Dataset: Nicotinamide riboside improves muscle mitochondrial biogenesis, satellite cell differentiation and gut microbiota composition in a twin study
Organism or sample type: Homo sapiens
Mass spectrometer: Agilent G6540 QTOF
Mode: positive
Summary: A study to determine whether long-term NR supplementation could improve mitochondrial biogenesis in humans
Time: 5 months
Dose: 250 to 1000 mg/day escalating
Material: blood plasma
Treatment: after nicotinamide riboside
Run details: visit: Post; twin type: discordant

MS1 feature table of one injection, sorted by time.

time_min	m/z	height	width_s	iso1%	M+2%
0.92	456.333	8.2e2	5	-	-
0.92	122.054	7.4e2	12	-	-
0.92	151.061	6.8e2	4	-	-
0.92	210.160	6.2e2	6	-	-
0.92	372.274	5.5e2	24	-	-
0.92	849.624	4.5e2	4	-	-
0.93	466.247	9.4e2	2	-	-
0.93	825.685	7.9e2	4	-	-
0.93	145.985	7.1e2	17	-	-
0.93	148.112	6.4e2	18	-	-
0.93	778.585	5.9e2	6	-	-
0.93	886.542	5.5e2	17	-	-
0.93	216.196	5.5e2	7	-	-
0.93	224.176	3.9e2	4	-	-
0.94	773.652	1.6e3	7	46	-
0.94	707.598	9.1e2	5	-	-
0.94	312.158	9.0e2	12	-	-
0.94	777.591	8.5e2	4	-	-
0.94	242.223	6.9e2	5	-	-
0.94	828.692	6.6e2	4	-	-
0.94	214.181	5.8e2	11	-	-
0.94	59.060	5.0e2	6	-	-
0.94	408.331	4.7e2	9	-	-
0.94	831.636	4.0e2	5	-	-
0.95	781.619	2.2e3	6	-	-
0.95	771.636	1.5e3	5	-	-
0.95	779.606	1.4e3	6	-	-
0.95	336.319	1.3e3	18	-	-
0.95	166.122	1.1e3	2	-	-
0.95	766.573	1.1e3	5	-	-
0.95	496.173	1.1e3	6	-	-
0.95	594.376	9.3e2	8	-	-
0.95	769.594	8.4e2	7	-	-
0.95	391.343	6.7e2	16	-	-
0.95	251.128	6.5e2	4	-	-
0.95	213.140	6.0e2	4	-	-
0.95	198.158	5.1e2	14	-	-
0.95	239.081	4.7e2	10	-	-
0.95	435.180	4.2e2	4	-	-
0.95	358.094	4.0e2	8	-	-
0.96	172.134	2.0e3	4	-	-
0.96	199.180	5.2e2	8	-	-
0.97	745.620	1.6e3	6	-	-
0.97	266.222	1.1e3	8	-	-
0.97	678.561	9.2e2	4	-	-
0.97	451.165	9.1e2	3	-	-
0.97	337.143	8.4e2	21	-	-
0.97	363.310	7.5e2	23	-	-
0.97	322.282	6.0e2	7	-	-
0.97	342.684	5.9e2	2	-	-
0.97	364.143	5.1e2	12	-	-
0.97	369.347	4.7e2	6	-	-
0.97	306.280	4.3e2	5	-	-
0.97	354.337	4.1e2	7	-	-
0.98	244.192	1.9e3	16	-	-
0.98	330.228	1.8e3	3	-	-
0.98	753.590	1.5e3	6	59	-
0.98	262.250	6.5e2	5	-	-
0.98	111.091	6.1e2	9	-	-
0.98	710.208	5.6e2	16	-	-
0.98	309.298	4.7e2	5	-	-
0.99	751.571	1.7e3	4	36	-
0.99	384.348	1.6e3	17	-	-
0.99	243.134	9.5e2	9	-	-
0.99	356.245	7.9e2	4	-	-
0.99	769.574	5.9e2	4	-	-
0.99	302.229	5.0e2	4	-	-
0.99	584.263	4.8e2	5	-	-
1.00	116.070	1.6e3	3	-	-
1.00	212.143	1.5e3	13	-	-
1.00	410.290	1.3e3	3	-	-
1.00	226.180	1.2e3	35	-	-
1.00	537.536	1.1e3	18	-	-
1.00	331.235	1.1e3	4	-	-
1.00	241.094	9.8e2	3	-	-
1.00	378.325	8.7e2	20	-	-
1.00	767.556	6.9e2	5	-	-
1.00	454.373	5.8e2	11	-	-
1.00	171.149	4.7e2	10	-	-
1.00	172.096	4.5e2	5	-	-
1.00	157.170	4.1e2	10	-	-
1.00	141.102	3.8e2	7	-	-
1.01	130.123	7.0e2	3	-	-
1.01	692.452	6.2e2	4	-	-
1.01	243.207	5.5e2	8	-	-
1.01	173.165	5.2e2	5	-	-
1.01	790.582	5.0e2	10	-	-
1.01	90.935	4.2e2	9	-	-
1.02	741.530	2.1e3	6	-	-
1.02	723.541	1.9e3	6	-	-
1.02	312.325	1.3e3	3	-	-
1.02	143.119	1.1e3	29	-	-
1.02	131.162	6.1e2	5	-	-
1.02	168.137	4.8e2	4	-	-
1.02	213.137	4.1e2	5	-	-
1.03	739.516	1.3e3	5	-	-
1.03	308.184	7.1e2	5	-	-
1.03	1402.110	7.1e2	4	87	-
1.03	234.222	6.3e2	17	-	-
1.03	792.459	6.3e2	6	73	83
1.03	1432.154	6.2e2	2	99	94
1.04	288.290	2.0e3	24	-	-
1.04	384.275	1.9e3	6	26	-
1.04	1404.128	1.9e3	4	96	-
1.04	274.202	1.8e3	4	-	-
1.04	699.542	1.6e3	7	62	-
1.04	779.538	1.0e3	3	-	-
1.04	826.426	7.2e2	3	-	-
1.04	708.497	5.2e2	19	-	-
1.04	145.075	4.5e2	7	-	-
1.04	802.488	4.4e2	4	-	-
1.04	803.493	4.0e2	4	-	-
1.05	666.433	9.7e2	6	47	-
1.05	742.538	9.1e2	6	53	-
1.05	227.130	7.7e2	4	-	-
1.05	719.594	6.6e2	7	-	-
1.05	124.999	6.5e2	7	-	-
1.05	1461.141	5.6e2	5	-	-
1.05	132.066	5.4e2	4	-	-
1.06	1378.113	7.2e2	3	79	-
1.06	740.523	6.6e2	5	-	-
1.06	830.437	4.6e2	6	-	-
1.06	573.850	3.7e2	4	-	-
1.07	418.208	1.4e3	2	-	-
1.07	724.544	8.6e2	6	-	-
1.07	356.193	8.2e2	5	-	-
1.07	707.490	7.8e2	23	-	-
1.07	1376.101	5.2e2	2	90	-
1.07	185.169	4.7e2	6	-	-
1.07	803.665	3.7e2	5	-	-
1.08	687.544	2.1e3	6	44	-
1.08	713.501	8.4e2	5	55	-
1.08	333.145	8.4e2	3	-	-
1.08	210.159	5.6e2	5	-	-
1.08	562.425	4.7e2	3	-	-
1.09	697.525	1.3e3	5	41	-
1.09	248.169	1.1e3	4	-	-
1.09	316.321	7.4e2	15	-	-
1.09	733.553	4.6e2	21	-	-
1.10	370.251	1.2e3	3	-	-
1.10	285.298	1.0e3	5	-	-
1.10	122.081	9.3e2	11	-	-
1.10	351.329	6.2e2	18	-	-
1.10	242.222	6.1e2	9	-	-
1.10	672.523	5.8e2	14	-	-
1.10	695.512	5.2e2	4	-	-
1.10	364.144	3.9e2	5	-	-
1.11	377.187	1.1e3	3	35	-
1.11	381.340	6.7e2	54	-	-
1.11	659.513	6.7e2	7	-	-
1.11	829.677	5.0e2	9	-	-
1.11	185.164	4.7e2	4	-	-
1.11	541.447	4.4e2	4	-	-
1.11	396.332	4.1e2	4	-	-
1.11	576.370	4.1e2	6	-	-
1.11	273.218	3.7e2	4	-	-
1.12	330.228	9.0e2	4	33	-
1.12	288.218	6.7e2	5	-	-
1.12	679.508	5.8e2	18	-	-
1.12	396.357	5.7e2	8	-	-
1.12	872.567	4.0e2	6	-	-
1.12	131.081	3.7e2	5	-	-
1.13	488.276	1.2e3	4	-	-
1.13	472.304	9.8e2	4	28	-
1.13	746.564	6.3e2	5	-	-
1.13	434.785	5.7e2	6	-	-
1.13	200.164	5.0e2	5	-	-
1.13	213.141	4.9e2	7	-	-
1.13	300.206	4.9e2	11	-	-
1.13	170.129	4.0e2	7	-	-
1.13	669.491	3.9e2	4	-	-
1.14	322.286	7.2e2	16	-	-
1.14	309.294	5.9e2	10	-	-
1.14	90.935	5.7e2	10	-	-
1.14	316.323	4.8e2	4	-	-
1.14	193.143	4.7e2	7	-	-
1.14	111.056	3.8e2	6	-	-
1.15	272.186	2.2e3	4	17	-
1.15	282.280	7.7e2	14	-	-
1.15	626.302	7.4e2	2	-	-
1.15	588.365	6.9e2	4	-	-
1.15	237.232	6.6e2	18	-	-
1.15	633.494	5.8e2	3	-	-
1.15	315.263	5.1e2	6	-	-
1.15	364.305	4.2e2	12	-	-
1.15	532.441	4.0e2	5	-	-
1.16	157.133	8.3e2	10	-	-
1.16	585.477	5.3e2	40	-	-
1.16	89.059	4.1e2	7	-	-
1.16	665.461	3.8e2	15	-	-
1.17	550.386	2.1e3	4	-	-
1.17	572.369	1.1e3	4	42	-
1.17	100.075	9.5e2	4	-	-
1.17	74.096	7.4e2	4	-	-
1.17	608.466	6.6e2	3	52	-
1.17	122.054	6.6e2	13	-	-
1.17	297.254	6.6e2	4	-	-
1.17	358.091	6.1e2	7	-	-
1.17	229.196	5.7e2	4	-	-
1.17	208.170	4.3e2	6	-	-
